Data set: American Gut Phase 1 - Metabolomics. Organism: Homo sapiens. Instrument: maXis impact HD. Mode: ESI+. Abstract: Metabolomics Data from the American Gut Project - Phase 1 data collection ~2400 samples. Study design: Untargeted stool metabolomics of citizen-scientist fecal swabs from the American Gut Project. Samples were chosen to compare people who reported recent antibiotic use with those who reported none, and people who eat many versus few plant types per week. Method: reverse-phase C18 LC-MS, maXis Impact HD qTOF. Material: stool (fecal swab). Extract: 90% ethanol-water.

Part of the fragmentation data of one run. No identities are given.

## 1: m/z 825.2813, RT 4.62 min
87.043 97
89.059 738
102.065 126
117.090 145
124.077 143
131.068 266
133.085 999
134.090 86
144.078 266
155.094 135
168.109 230
177.111 517
190.119 179
199.088 103
199.124 348
203.128 93
208.043 122
210.067 114
212.134 166
221.138 362
243.151 236
247.147 86
265.163 221
271.143 148
299.138 852
300.141 268
611.127 84
743.275 89
755.428 103
778.202 91
808.598 89
816.785 84
821.132 110
821.321 112
823.313 112
825.283 550

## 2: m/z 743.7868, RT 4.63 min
80.056 174
87.042 158
89.058 415
102.066 396
117.089 118
124.079 319
131.068 88
133.085 999
144.077 109
146.091 220
155.096 210
166.091 118
168.106 195
177.109 532
178.118 98
199.123 218
221.136 190
232.127 82
243.148 166
249.109 75
265.163 226
271.159 88
287.168 77
292.853 73
327.837 82
357.272 93
394.217 98
458.206 95
506.293 77
529.327 84
588.217 86
622.177 90
664.041 88
694.097 102
727.947 81
741.072 73

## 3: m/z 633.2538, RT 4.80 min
80.055 99
87.038 183
89.058 270
119.919 109
124.077 125
131.074 92
133.085 694
144.075 145
155.096 252
161.115 84
168.105 145
177.087 125
177.110 336
214.841 89
232.121 92
243.118 158
249.790 89
255.122 147
263.800 84
273.121 97
282.131 158
297.121 109
299.135 414
300.143 114
324.165 94
327.135 163
355.259 125
429.165 109
431.286 114
432.282 92
452.170 97
465.209 92
469.248 107
492.716 127
546.192 94
633.258 999

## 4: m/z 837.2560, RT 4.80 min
89.058 104
124.083 115
166.087 151
221.146 70
279.794 81
303.133 81
324.151 79
337.251 104
355.262 638
356.263 300
365.115 135
373.269 487
374.278 110
380.906 77
426.320 359
427.327 140
429.174 83
431.276 999
432.285 345
433.269 86
449.290 79
475.180 81
479.185 74
499.859 113
508.614 74
510.551 70
580.945 113
590.872 79
670.043 104
788.913 74
808.388 72
817.584 219
818.579 135
826.685 70
834.584 86
837.267 169

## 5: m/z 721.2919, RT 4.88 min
89.058 139
133.087 72
146.092 46
177.111 163
190.083 58
190.115 45
199.116 46
239.127 56
248.123 79
254.148 108
279.187 52
301.054 49
306.167 56
320.187 69
322.034 115
322.997 63
323.040 250
324.057 56
336.078 60
346.215 65
351.234 67
378.221 67
389.225 51
390.222 60
391.408 49
397.426 63
417.751 45
439.160 48
495.863 70
504.279 53
541.187 53
597.286 45
693.296 59
718.196 62
719.394 52
721.296 999

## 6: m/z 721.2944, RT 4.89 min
89.059 110
133.084 96
140.994 53
167.068 53
177.110 123
188.074 61
188.099 100
197.022 53
240.095 63
255.087 63
256.123 74
260.080 63
285.134 76
297.122 96
299.136 59
306.168 55
322.034 68
323.035 162
331.197 57
344.167 55
366.060 72
370.189 70
374.150 80
385.188 61
421.242 65
422.219 66
436.001 61
454.280 70
467.239 59
492.974 63
553.266 55
639.146 57
669.292 84
706.274 65
714.009 57
721.295 999

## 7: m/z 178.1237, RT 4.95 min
76.926 600
109.063 457
117.019 885
119.044 999
136.082 913

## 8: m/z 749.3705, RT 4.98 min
95.047 142
107.083 146
121.063 119
133.089 115
151.075 196
152.062 122
156.978 115
157.967 125
165.128 183
173.093 247
175.111 180
179.104 247
188.095 108
188.962 112
190.098 122
191.105 183
195.101 196
213.117 119
243.159 146
270.134 125
299.138 999
300.143 183
315.197 176
345.211 129
399.167 725
431.199 112
451.800 146
461.196 589
462.204 115
463.210 119
464.200 122
600.748 115
657.066 119
728.969 115
732.363 119
749.376 613

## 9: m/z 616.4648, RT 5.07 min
117.092 314
133.086 275
185.946 225
206.969 275
208.920 253
210.920 219
212.911 410
225.932 219
227.988 354
229.923 298
243.947 449
244.926 236
245.943 819
247.931 567
248.914 483
267.942 399
269.936 286
287.944 320
289.939 354
309.946 488
311.946 270
331.950 399
332.942 241
343.141 241
351.959 298
354.937 213
364.424 253
371.966 298
393.978 376
415.970 421
455.983 208
477.985 443
540.011 999
558.020 258
599.435 595
616.471 573

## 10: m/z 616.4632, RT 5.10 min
117.091 375
133.078 304
165.952 217
175.131 614
185.945 228
186.966 212
212.917 190
226.981 201
229.920 451
230.925 195
243.942 581
244.923 228
245.934 706
246.920 304
247.930 429
266.926 331
269.943 358
274.835 195
287.947 315
288.929 668
289.950 233
311.946 195
329.955 614
331.953 706
333.943 255
352.947 451
374.025 206
393.968 570
413.976 261
415.964 195
457.978 266
476.001 255
477.981 299
540.009 554
599.436 999
613.293 271

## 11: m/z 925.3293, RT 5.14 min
95.086 43
135.077 43
139.106 39
151.075 74
187.122 42
218.111 44
245.087 42
301.180 40
323.040 93
324.043 157
356.715 48
408.693 44
446.111 63
602.260 63
603.245 67
656.241 102
657.249 71
660.868 40
662.268 40
678.312 38
688.265 78
689.270 139
690.274 39
690.301 40
716.273 346
717.274 173
720.297 77
748.294 999
749.302 339
750.284 74
751.297 60
764.245 47
913.227 45
922.003 97
923.004 54
925.325 445

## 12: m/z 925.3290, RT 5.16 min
89.057 73
161.083 73
164.110 65
195.953 75
205.111 89
223.144 65
299.128 75
367.706 87
434.938 89
525.121 70
533.154 135
538.027 68
600.165 85
602.237 181
603.254 104
617.127 82
657.253 99
659.284 73
672.292 80
688.260 75
688.309 97
690.274 85
716.276 259
717.294 128
720.294 68
748.213 80
748.289 999
749.301 520
750.296 97
827.419 106
884.604 138
916.493 89
922.006 196
923.011 80
923.196 73
925.333 694

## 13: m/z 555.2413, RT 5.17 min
81.069 70
117.072 80
119.084 96
132.089 64
146.107 93
150.024 90
152.973 135
173.132 211
231.172 215
242.066 67
244.140 77
309.153 74
311.099 102
341.108 96
343.120 83
355.119 102
357.994 122
368.996 70
375.182 70
393.208 96
418.265 80
434.234 67
435.189 70
441.673 90
448.192 115
458.149 93
461.362 67
493.233 70
495.227 352
496.221 77
502.143 70
536.268 93
536.384 90
553.264 173
553.325 67
555.244 999

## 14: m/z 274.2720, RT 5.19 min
83.089 65
84.962 121
97.993 75
98.971 72
112.991 78
123.113 88
160.984 82
173.093 82
191.959 173
202.123 95
203.007 69
212.242 52
218.096 78
222.002 98
255.131 65
256.259 202
274.271 999

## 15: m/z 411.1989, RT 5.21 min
79.054 74
114.018 80
120.078 90
130.994 80
149.007 50
149.128 143
153.071 82
155.119 82
183.042 64
194.981 77
195.064 66
207.216 90
208.993 61
231.136 66
233.190 58
239.126 56
245.941 48
272.127 90
303.133 50
311.127 61
312.742 77
351.174 87
358.932 77
364.160 53
373.100 66
375.211 69
380.009 95
405.163 45
406.162 64
406.201 82
409.172 50
409.216 74
409.273 85
411.201 999

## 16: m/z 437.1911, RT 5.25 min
114.952 38
123.078 46
154.944 40
157.057 48
160.998 44
180.134 50
199.001 58
212.917 46
224.832 38
249.182 48
259.078 50
273.145 42
277.000 62
294.891 56
295.016 52
303.115 44
327.117 54
335.175 46
353.121 38
363.304 38
375.036 95
407.111 62
407.294 64
412.123 34
417.211 73
417.286 46
419.153 34
430.140 64
437.196 999

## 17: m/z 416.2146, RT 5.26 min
111.045 70
117.072 32
119.085 999
120.089 147
129.053 36
135.080 122
147.063 43
281.137 61
357.151 36
416.218 35

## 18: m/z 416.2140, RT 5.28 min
107.084 42
119.084 999
120.088 123
129.050 42
133.067 24
135.081 141
136.083 41
147.061 26
281.143 24

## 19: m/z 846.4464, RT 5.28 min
89.060 35
102.066 35
110.100 31
119.085 55
121.096 37
129.055 58
147.054 29
149.091 27
180.950 40
193.944 47
203.096 28
282.079 31
287.180 32
294.311 48
297.059 38
313.199 26
325.658 27
354.066 29
360.135 30
364.985 34
414.472 38
415.210 307
416.222 96
417.225 32
432.240 139
433.240 54
436.272 32
437.191 999
438.193 122
481.164 26
615.525 35
670.827 28
743.043 37
769.295 29
814.380 27
842.336 35

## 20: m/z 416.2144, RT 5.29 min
119.084 999
120.087 190
133.066 43
135.080 112
148.009 30
163.024 22
228.148 21
281.135 103
355.106 24
357.145 31
409.157 29

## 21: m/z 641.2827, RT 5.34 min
89.060 86
106.077 69
133.085 142
171.114 350
177.110 82
185.099 79
186.137 96
195.117 82
199.125 115
200.155 76
217.139 105
221.136 96
223.080 86
259.162 148
265.170 132
266.163 69
267.216 105
298.123 76
302.171 79
311.133 145
313.279 125
324.903 119
330.006 86
343.136 89
381.694 69
409.125 69
430.762 112
433.200 79
462.187 76
473.216 115
521.231 175
552.179 76
581.245 152
620.396 82
639.295 310
641.275 999

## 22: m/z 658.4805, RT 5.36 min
99.081 94
101.093 91
117.091 999
132.042 110
135.100 110
146.095 81
175.130 532
176.134 110
177.102 84
199.135 120
213.139 97
221.139 75
233.175 230
237.103 81
259.275 75
265.813 130
284.177 107
291.221 91
292.216 114
312.186 78
340.052 94
343.132 78
349.259 104
357.178 97
361.092 130
373.180 88
380.225 107
382.154 120
402.880 104
425.324 71
428.372 101
437.194 71
499.195 110
582.081 78
615.149 104
656.347 110

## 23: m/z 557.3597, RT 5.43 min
84.041 85
113.023 76
133.090 76
148.057 85
165.092 76
191.112 64
207.857 67
210.115 85
242.279 52
243.043 64
252.943 64
313.025 67
351.239 76
360.208 61
361.202 70
367.143 91
368.266 79
371.088 52
371.162 61
374.301 55
387.157 88
421.218 73
422.144 67
446.773 79
483.131 73
492.159 82
500.306 49
514.362 58
519.659 73
527.206 64
555.169 70
555.331 88
557.360 999

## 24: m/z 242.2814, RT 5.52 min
95.081 39
110.062 105
113.057 51
145.068 41
173.069 61
207.172 56
242.283 999

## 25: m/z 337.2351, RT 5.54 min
109.096 50
123.115 44
125.135 67
136.932 30
151.989 33
175.079 50
177.077 56
187.147 54
197.154 41
259.173 70
262.185 48
268.019 59
272.918 33
273.062 39
322.077 67
335.201 41
337.234 999

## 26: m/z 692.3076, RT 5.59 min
88.047 58
149.095 55
151.075 65
155.111 58
159.108 60
163.112 100
164.117 63
173.098 98
174.021 55
177.115 78
179.104 141
192.149 73
211.129 58
238.047 58
256.065 73
310.070 999
311.071 244
312.071 63
329.187 63
331.170 58
333.208 70
343.264 85
357.148 100
382.092 68
411.210 58
468.275 98
488.422 65
493.281 65
493.700 93
514.216 60
517.216 98
533.739 80
568.262 68
581.715 63
609.383 58
612.099 63

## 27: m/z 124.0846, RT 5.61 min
83.061 54
113.963 49
124.086 999

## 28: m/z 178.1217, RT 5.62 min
117.082 78
119.036 84
119.046 104
160.072 62
178.120 999

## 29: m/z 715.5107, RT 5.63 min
109.099 92
115.076 71
117.089 676
121.100 71
124.080 101
133.083 86
133.098 65
134.102 114
156.077 80
167.831 108
175.133 999
176.136 68
201.128 61
233.173 175
271.103 74
274.125 120
291.216 338
297.156 68
299.226 80
309.228 61
321.121 77
349.256 138
371.165 372
372.168 77
379.206 71
387.139 65
407.324 123
474.287 68
477.279 74
523.388 71
524.032 117
541.368 83
585.214 89
712.348 74
713.315 71
713.375 132

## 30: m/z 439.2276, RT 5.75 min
82.068 42
107.085 55
117.088 42
120.082 44
121.097 80
133.084 35
135.118 112
157.099 35
166.070 37
176.142 33
177.117 32
177.166 81
178.169 31
199.147 49
202.050 47
230.214 33
288.902 31
299.013 40
304.817 50
306.370 37
319.185 53
320.187 60
359.188 30
376.856 33
377.252 37
378.164 46
379.211 168
380.204 31
381.226 30
382.028 32
423.322 113
435.519 30
437.200 91
437.250 132
437.347 31
439.227 999

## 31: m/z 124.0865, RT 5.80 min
83.059 53
124.085 999

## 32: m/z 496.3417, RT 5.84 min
101.072 51
120.077 46
125.005 80
126.022 33
175.026 45
176.085 48
184.073 999
185.077 119
205.962 28
216.027 36
270.188 36
274.013 33
279.001 40
361.029 50
367.095 35
371.163 40
380.248 33
383.147 33
384.194 28
394.675 30
397.174 35
404.138 30
419.172 45
424.833 38
429.167 31
435.241 43
440.782 31
445.038 30
460.346 45
463.219 40
469.052 60
475.368 36
476.412 60
477.848 48
494.336 63
496.343 698

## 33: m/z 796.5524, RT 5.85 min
101.071 74
107.083 45
117.088 60
133.083 62
141.091 62
156.085 86
165.088 76
171.112 50
213.991 50
229.211 48
235.013 62
293.223 55
300.880 65
331.201 45
334.130 57
354.082 55
372.177 72
399.988 53
401.126 53
424.118 53
425.242 57
433.989 53
439.239 62
463.739 76
475.142 76
480.250 65
490.276 65
684.918 53
693.466 53
733.370 50
746.068 50
776.055 67
781.886 55
784.884 53
794.709 60
796.554 999

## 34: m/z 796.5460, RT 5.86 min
133.087 63
163.154 42
165.090 40
177.095 38
199.072 36
289.167 36
299.153 48
321.241 38
340.670 67
430.124 38
437.194 42
446.134 42
465.188 38
471.292 44
478.232 36
587.040 36
591.352 61
596.217 40
628.243 40
655.135 36
678.198 44
695.974 40
713.027 44
740.609 50
750.380 50
753.368 46
755.312 46
767.082 40
771.346 55
776.568 36
782.579 52
792.159 42
792.590 73
793.482 48
794.435 59
796.550 999

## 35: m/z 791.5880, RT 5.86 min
117.093 879
146.103 460
159.085 460
171.102 560
181.101 579
184.071 999
204.014 420
245.156 360
251.192 380
263.076 440
273.214 420
291.216 520
343.239 380
348.137 420
351.064 560
371.160 579
371.394 979
385.175 380
411.261 440
423.279 420
463.281 560
487.302 479
546.586 659
551.350 380
582.426 360
584.138 479
614.051 500
627.270 479
630.956 360
641.424 420
672.234 719
737.010 400
754.232 360
773.560 599
776.358 380
787.304 400

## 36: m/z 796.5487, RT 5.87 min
108.051 27
151.069 32
165.114 35
175.132 23
188.104 30
275.189 44
282.263 24
287.178 33
369.234 20
389.252 28
409.087 20
422.247 23
423.185 21
437.205 24
437.243 22
463.340 21
482.298 33
483.171 20
501.313 28
532.137 22
603.129 21
609.765 35
613.449 40
649.005 37
684.045 27
697.401 21
700.409 36
732.404 28
750.024 21
777.089 28
792.594 87
793.338 28
793.427 29
794.791 23
794.961 22
796.546 999

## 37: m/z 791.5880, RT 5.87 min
117.092 911
175.129 648
177.112 263
198.918 166
203.138 228
255.004 166
257.140 202
291.217 166
315.192 280
343.303 184
349.165 245
357.226 342
371.152 184
386.314 158
443.113 175
458.161 202
465.335 158
467.200 254
483.372 193
505.347 166
526.160 175
549.297 175
560.127 245
589.383 219
597.547 202
608.348 202
622.382 228
635.168 175
645.404 175
753.252 184
773.573 447
782.440 324
788.662 175
788.713 202
789.371 175
791.578 999

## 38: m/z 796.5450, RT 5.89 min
87.045 56
155.068 40
161.130 39
187.095 40
189.162 31
212.086 36
239.091 39
292.190 34
301.176 40
315.118 37
420.127 36
431.258 37
440.466 34
447.302 34
465.177 37
480.189 39
491.186 34
515.086 50
557.184 57
557.444 31
564.077 43
575.048 33
621.317 36
735.466 37
739.378 36
739.833 62
747.958 31
754.135 37
760.357 51
763.404 53
764.307 31
776.944 34
789.461 34
793.790 51
794.633 39
796.549 999

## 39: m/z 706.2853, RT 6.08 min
103.077 87
124.085 111
128.044 117
139.075 79
147.121 105
175.146 93
184.075 172
216.167 93
227.175 73
245.000 76
273.141 70
363.098 73
367.161 96
374.092 102
376.075 122
403.125 73
405.230 84
419.163 70
465.274 111
474.117 82
509.332 73
532.154 204
575.676 82
576.993 96
613.242 102
673.305 79
674.256 516
674.306 93
675.253 315
676.258 157
677.277 76
702.429 70
703.898 73
704.376 114
704.520 73
706.287 999

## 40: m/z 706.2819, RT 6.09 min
89.062 180
133.083 129
144.078 77
145.096 100
147.119 93
163.110 74
177.226 109
190.084 186
213.106 90
216.995 103
220.064 148
231.141 84
243.208 87
244.136 106
289.129 77
306.165 103
373.090 74
401.115 80
424.097 87
459.926 164
505.523 116
508.710 161
509.193 109
529.276 90
530.283 84
613.164 93
627.366 74
649.317 116
656.237 87
674.240 286
674.293 280
675.249 157
676.265 71
679.910 84
704.634 87
706.282 999
